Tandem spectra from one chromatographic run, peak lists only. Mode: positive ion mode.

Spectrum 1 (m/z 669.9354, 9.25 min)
87.050 21
115.078 3
184.891 4
200.128 3
261.172 4
475.281 3
617.423 4
646.432 7
646.935 7
647.425 4
669.933 100

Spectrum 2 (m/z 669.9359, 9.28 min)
87.050 29
145.088 3
184.891 4
417.249 3
457.284 4
646.425 13
646.936 11
647.439 4
669.933 100

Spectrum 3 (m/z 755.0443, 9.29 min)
117.095 21
146.987 35
164.997 4
175.135 9
184.077 100
185.078 4
233.179 10
291.215 4
549.489 9
550.501 4
571.471 12
572.472 7
695.464 11
696.469 4
697.481 5
753.528 4

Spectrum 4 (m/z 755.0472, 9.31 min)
86.102 8
117.097 21
146.986 46
175.135 20
184.077 100
185.079 8
215.148 6
233.178 10
429.294 7
549.489 16
550.494 9
571.475 29
572.485 7
574.491 5
695.465 23
697.475 13
711.959 8

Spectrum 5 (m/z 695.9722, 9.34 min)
87.050 100
145.093 30
200.124 27
203.134 31
258.166 27
261.172 24
675.452 44
675.945 35

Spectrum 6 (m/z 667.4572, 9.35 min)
87.049 100
203.130 21
646.422 20

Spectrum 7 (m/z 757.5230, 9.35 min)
117.095 7
146.986 9
175.137 5
184.076 100
185.079 3
186.129 4
447.296 3
549.489 4
571.470 6
572.473 3
695.464 5
754.533 9
755.541 9
757.521 52

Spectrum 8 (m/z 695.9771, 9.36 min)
87.049 100
117.098 25
175.139 12
203.131 16
675.451 33
675.958 20

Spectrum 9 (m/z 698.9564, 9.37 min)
87.049 25
145.089 3
184.076 8
200.126 3
203.135 8
359.206 3
417.244 3
675.448 13
698.956 100

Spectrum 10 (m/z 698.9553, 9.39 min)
87.049 28
88.054 4
184.075 9
200.122 3
203.130 5
261.175 3
533.327 4
591.368 2
675.448 8
675.954 7
698.955 100

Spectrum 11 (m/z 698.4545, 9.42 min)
87.050 22
145.095 3
184.078 2
200.125 3
203.131 4
261.172 3
399.241 2
417.246 3
475.288 2
649.414 2
675.447 4
675.952 3
676.455 2
698.455 100

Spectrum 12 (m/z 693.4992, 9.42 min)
81.039 12
87.050 100
117.094 13
145.089 11
175.137 13
203.131 18
261.178 7
341.198 10
354.080 8
691.451 15

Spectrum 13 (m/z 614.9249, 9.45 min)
157.126 47
362.829 22
594.403 17
611.387 30
611.889 100
612.394 27
612.907 18

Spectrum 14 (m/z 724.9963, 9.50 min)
87.049 100
117.093 9
145.090 15
175.137 9
184.078 11
203.129 27
233.177 9
261.173 9
319.217 9
341.195 8
361.279 12
704.477 11
704.969 8

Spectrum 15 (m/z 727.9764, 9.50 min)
87.050 36
88.053 3
99.083 4
184.077 96
200.127 6
203.132 7
261.174 4
339.286 3
361.281 3
475.292 4
704.480 11
704.972 4
705.485 3
727.975 100

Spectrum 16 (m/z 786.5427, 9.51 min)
175.135 3
184.076 100
185.079 10
783.575 3
786.543 35

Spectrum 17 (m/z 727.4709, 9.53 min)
87.050 20
145.092 3
184.076 36
200.124 3
203.133 8
255.155 2
261.171 2
361.273 3
417.246 3
457.282 2
591.371 2
704.477 5
704.967 3
727.473 100

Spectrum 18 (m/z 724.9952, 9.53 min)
87.049 100
115.080 7
117.095 7
145.090 10
157.124 6
184.075 8
200.125 14
203.130 27
233.176 8
341.196 7
417.244 6
649.412 9
704.475 6
704.967 15
705.479 8
707.459 6

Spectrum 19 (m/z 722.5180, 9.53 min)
87.050 100
99.087 7
117.097 15
157.129 13
175.140 12
184.077 35
203.131 17
229.143 8
261.173 19
341.192 10
578.520 23
579.532 12

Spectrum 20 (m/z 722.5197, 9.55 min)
87.050 100
145.089 12
175.135 11
184.076 28
203.132 25
261.173 11
341.196 7
417.249 8
577.517 7
578.524 30
579.531 8
591.381 6
704.467 10
704.961 7

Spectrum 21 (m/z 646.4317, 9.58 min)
87.052 6
99.085 7
157.127 14
623.425 11
623.926 7
646.428 100

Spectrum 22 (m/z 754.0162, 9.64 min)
87.050 100
117.096 21
145.090 19
146.986 41
157.128 15
184.077 62
200.122 22
203.131 28
261.171 29
319.217 10
389.310 30
571.477 13
611.544 11
695.460 27
733.484 12
733.994 14

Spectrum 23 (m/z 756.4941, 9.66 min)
86.103 2
87.049 30
88.055 2
89.057 2
117.096 3
145.090 3
146.986 8
157.125 2
175.137 3
184.076 35
200.124 2
203.131 6
261.172 5
341.195 3
390.310 2
417.245 3
475.295 3
549.487 3
571.470 3
572.477 2
649.434 2
695.464 4
696.474 2
733.490 4
733.986 2
754.532 7
756.496 100

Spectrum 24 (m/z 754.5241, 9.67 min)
87.050 100
88.055 8
117.095 12
145.090 7
146.987 30
175.138 8
184.077 97
200.127 14
203.132 34
261.173 6
341.198 7
390.307 10
399.235 7
475.285 9
533.333 6
549.489 15
571.465 11
695.476 15
696.463 7
733.488 17
733.991 10
754.532 20

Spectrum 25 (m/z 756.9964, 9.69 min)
87.050 22
117.096 2
145.092 3
146.985 6
184.076 50
200.125 6
203.131 9
229.148 3
261.170 2
341.195 2
359.204 3
390.317 2
399.234 3
417.247 4
533.326 3
549.484 2
571.469 4
572.467 2
649.402 3
695.466 4
696.466 4
733.494 4
734.998 3
754.013 2
754.535 8
756.997 100

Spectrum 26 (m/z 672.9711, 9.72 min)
157.128 69
184.892 23
652.946 30
669.430 99
669.931 100
670.439 53
670.946 32

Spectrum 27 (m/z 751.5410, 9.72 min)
87.050 100
117.097 31
145.090 21
146.986 27
175.135 12
184.077 9
186.127 10
203.129 35
229.144 8
233.177 11
261.172 8
389.305 22
417.247 13
457.277 8
533.332 11
549.484 11
695.475 8
733.498 11
748.497 10

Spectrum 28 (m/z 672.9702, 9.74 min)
117.094 19
157.127 46
652.447 29
669.431 100
669.931 91
670.438 58
670.939 30

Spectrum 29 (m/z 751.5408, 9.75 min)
87.049 100
88.053 10
117.095 12
145.088 20
146.985 11
175.137 12
184.077 10
200.124 10
203.131 30
261.173 23
359.211 9
389.305 22
417.245 9
571.462 10
591.376 8
733.497 8
748.492 9
749.475 12

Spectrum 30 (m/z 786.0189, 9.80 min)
87.050 41
145.089 5
184.077 97
185.081 10
200.125 4
203.131 13
261.169 5
341.193 4
417.243 3
707.457 3
762.515 3
782.844 4
783.192 6
783.534 12
783.867 3
784.203 3
786.017 100

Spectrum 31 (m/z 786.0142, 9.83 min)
81.037 2
87.049 40
117.096 3
145.090 5
175.136 2
184.077 58
185.081 4
200.126 5
203.130 10
229.143 2
261.176 3
341.189 3
359.203 2
417.246 4
591.377 2
599.504 2
649.411 3
707.457 3
762.530 2
763.013 3
782.568 2
782.859 7
783.027 2
783.201 4
783.529 8
783.854 4
784.206 3
786.016 100

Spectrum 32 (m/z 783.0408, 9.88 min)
87.050 92
117.096 14
145.091 13
146.986 22
157.125 5
175.135 5
184.076 100
200.125 7
203.130 19
204.136 8
229.146 5
258.168 5
261.170 16
319.215 5
417.246 13
475.290 7
575.506 11
591.384 6
597.489 7
598.486 5
707.454 5
721.475 10
722.495 5
765.511 7
780.553 20
783.052 6

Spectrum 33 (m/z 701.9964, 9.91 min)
87.050 14
99.086 31
157.125 57
158.128 19
184.079 32
215.170 18
226.959 26
504.740 13
698.449 71
698.951 100
699.462 58
699.962 36
700.483 17

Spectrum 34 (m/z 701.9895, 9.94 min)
87.049 16
99.085 17
157.126 55
184.077 29
226.957 25
233.178 19
698.458 96
698.953 100
699.456 69
699.954 13
700.465 19

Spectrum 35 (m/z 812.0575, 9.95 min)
87.049 100
88.052 18
99.084 9
117.096 23
145.090 9
184.077 53
203.131 42
229.147 10
233.179 12
258.169 8
261.174 20
319.211 23
417.247 12
627.540 10
808.584 10
809.583 9
812.058 11

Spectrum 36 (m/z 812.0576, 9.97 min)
87.049 100
88.050 9
99.085 8
115.079 14
117.095 17
145.090 9
175.139 18
184.076 39
200.126 30
203.130 35
229.145 10
233.176 14
261.173 20
291.224 8
319.219 10
341.197 11
359.203 8
591.369 10
791.531 9
792.035 8
809.568 10

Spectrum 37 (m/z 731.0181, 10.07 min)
87.050 15
99.085 11
157.126 34
184.075 66
215.169 15
618.762 9
710.485 16
727.472 64
727.972 100
728.482 20
728.986 19
729.480 11

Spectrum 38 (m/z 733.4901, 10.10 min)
87.049 9
115.078 5
117.095 6
157.127 19
158.967 9
184.076 56
226.955 11
371.243 5
733.489 100

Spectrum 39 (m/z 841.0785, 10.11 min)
87.050 100
88.052 10
117.095 23
145.091 21
203.132 48
261.172 15
417.250 17
841.076 26

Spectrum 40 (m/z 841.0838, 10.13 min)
87.050 100
117.096 19
175.135 13
200.129 12
203.132 44
229.146 15
233.180 8
261.174 17
319.215 12
475.291 16
707.466 8
783.533 9

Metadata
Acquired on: impact
Method: LC-MS C18 positive ESI, maXis Impact
Run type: blank
Keywords: Chagas, fecal, Trypanosoma cruzi
MassIVE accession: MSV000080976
